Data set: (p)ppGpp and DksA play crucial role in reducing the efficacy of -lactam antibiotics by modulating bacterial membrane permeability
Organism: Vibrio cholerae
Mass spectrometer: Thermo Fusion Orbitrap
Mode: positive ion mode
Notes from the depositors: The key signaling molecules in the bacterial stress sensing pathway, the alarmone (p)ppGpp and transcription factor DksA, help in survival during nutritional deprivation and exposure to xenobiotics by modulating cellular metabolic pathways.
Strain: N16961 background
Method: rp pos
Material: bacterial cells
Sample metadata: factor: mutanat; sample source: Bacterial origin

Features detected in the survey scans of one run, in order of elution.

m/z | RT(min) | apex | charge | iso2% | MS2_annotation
219.159 | 9.50 | 1.4e5 | - | - | C11H23O4+
241.141 | 9.52 | 4.0e5 | 1 | - | C11H22NaO4+
311.185 | 9.52 | 2.2e5 | - | - |
333.167 | 9.52 | 1.7e5 | - | - |
273.110 | 9.52 | 1.5e5 | - | - | C14H18NaO4+
372.347 | 9.52 | 5.7e4 | - | - |
317.172 | 9.55 | 3.5e5 | - | - |
288.290 | 9.55 | 2.6e5 | 1 | - |
277.180 | 9.55 | 1.2e5 | - | - | C17H25O3+
213.110 | 9.55 | 1.0e5 | - | - |
286.310 | 9.55 | 6.0e4 | - | - |
425.157 | 9.55 | 5.1e4 | - | - |
304.300 | 9.58 | 1.6e7 | 1 | 2 | C21H38N [M]+
297.240 | 9.58 | 3.1e5 | - | - | C16H34NaO3+
295.190 | 9.58 | 1.7e5 | - | - | C17H27O4+
283.224 | 9.58 | 1.7e5 | 1 | - | C15H32NaO3+
449.149 | 9.58 | 1.5e5 | - | - |
410.221 | 9.58 | 1.4e5 | - | - |
583.255 | 9.58 | 1.3e5 | 1 | - |
79.021 | 9.58 | 1.2e5 | - | - |
427.247 | 9.58 | 8.6e4 | - | - |
185.115 | 9.58 | 4.4e4 | - | - |
217.122 | 9.58 | 4.3e4 | - | - |
437.194 | 9.67 | 4.5e6 | 1 | 4 |
432.238 | 9.67 | 4.4e6 | 1 | 4 |
415.212 | 9.67 | 3.6e6 | 1 | - |
576.280 | 9.67 | 5.1e5 | 1 | 7 |
149.096 | 9.67 | 4.5e5 | - | - |
460.269 | 9.67 | 3.1e5 | 1 | - | C26H38NO6+
453.167 | 9.67 | 1.7e5 | - | - |
249.185 | 9.67 | 1.6e5 | - | - | C16H25O2+
853.404 | 9.67 | 1.4e5 | - | - |
548.285 | 9.67 | 1.1e5 | 1 | - |
488.301 | 9.67 | 9.7e4 | 1 | - |
119.086 | 9.67 | 6.9e4 | - | - |
528.296 | 9.67 | 5.3e4 | - | - |
504.259 | 9.67 | 5.0e4 | - | - |
527.312 | 9.67 | 4.6e4 | - | - |
195.102 | 9.70 | 1.1e5 | - | - |
302.305 | 9.73 | 1.6e7 | 1 | 2 |
346.332 | 9.73 | 1.3e6 | 1 | - |
233.154 | 9.73 | 7.5e4 | - | - |
412.321 | 9.73 | 4.4e4 | - | - |
256.300 | 9.76 | 3.0e5 | 1 | - | C17H38N+
369.311 | 9.76 | 2.6e5 | 1 | - | C21H41N2O3+
239.162 | 9.76 | 2.4e5 | 1 | - |
300.290 | 9.76 | 1.7e5 | - | - |
293.175 | 9.76 | 9.9e4 | - | - | C17H25O4+
315.157 | 9.76 | 9.1e4 | - | - |
765.465 | 9.76 | 6.0e4 | 1 | - |
258.279 | 9.79 | 4.1e6 | 1 | - |
228.196 | 9.79 | 8.7e4 | - | - |
318.300 | 9.79 | 6.4e4 | - | - |
760.486 | 9.79 | 6.2e4 | 1 | - |
286.274 | 9.79 | 4.6e4 | - | - |
392.254 | 9.82 | 4.1e5 | - | - | C21H34N3O4+
414.236 | 9.82 | 4.0e5 | - | - |
672.483 | 9.82 | 1.2e5 | 1 | - |
179.143 | 9.82 | 1.0e5 | - | - | C12H19O+
343.296 | 9.85 | 1.8e6 | - | - | Lauramidopropyl betaine, C19H38N2O3 [M+H]+
846.442 | 9.85 | 3.6e5 | 1 | 16 |
851.397 | 9.85 | 2.9e5 | 1 | - |
512.504 | 9.88 | 1.9e6 | 1 | 6 | C32H66NO3+
299.162 | 9.88 | 8.5e4 | - | - |
221.154 | 9.88 | 4.5e4 | - | - | C12H22NaO2+
221.117 | 9.88 | 4.3e4 | - | - |
332.331 | 9.91 | 7.9e6 | 1 | 3 | C23H42N [M]+
718.529 | 9.91 | 5.5e5 | 1 | - |
199.169 | 9.91 | 4.8e5 | 1 | - | C12H23O2+
221.151 | 9.91 | 4.3e5 | 1 | - | C12H22NaO2+
316.321 | 9.91 | 3.6e5 | 1 | - | C19H42NO2+
739.508 | 9.91 | 2.5e5 | 1 | - |
181.159 | 9.91 | 1.4e5 | - | - |
261.146 | 9.91 | 9.8e4 | - | - |
203.143 | 9.94 | 2.2e5 | 1 | - | C14H19O+
369.750 | 9.94 | 9.1e4 | 2 | - |
225.125 | 9.94 | 8.8e4 | - | - |
101.003 | 9.94 | 6.7e4 | - | - |
298.243 | 9.94 | 5.5e4 | - | - |
134.081 | 9.94 | 5.0e4 | - | - |
325.271 | 9.94 | 4.9e4 | - | - |
672.526 | 9.97 | 1.0e5 | 1 | - |
251.164 | 9.97 | 8.2e4 | - | - |
301.177 | 9.97 | 7.9e4 | - | - |
296.222 | 9.97 | 7.8e4 | - | - |
272.295 | 9.97 | 4.8e4 | - | - |
738.504 | 10.00 | 6.3e5 | - | - | C39H74NO8P [M+Na]+
584.473 | 10.00 | 1.9e5 | 1 | - |
589.429 | 10.00 | 1.8e5 | 1 | - |
628.499 | 10.00 | 1.6e5 | 1 | - | C32H70NO10+
633.455 | 10.00 | 1.4e5 | 1 | - |
369.298 | 10.00 | 1.4e5 | 1 | - |
677.481 | 10.00 | 9.7e4 | 1 | - |
567.447 | 10.00 | 8.4e4 | 1 | - |
354.337 | 10.00 | 6.9e4 | - | - |
611.473 | 10.00 | 6.3e4 | 1 | - |
364.342 | 10.00 | 4.7e4 | - | - |
235.169 | 10.03 | 3.6e5 | 1 | - | C15H23O2+
457.350 | 10.03 | 3.1e5 | 1 | - | C24H50NaO6+
501.376 | 10.03 | 2.7e5 | 1 | - |
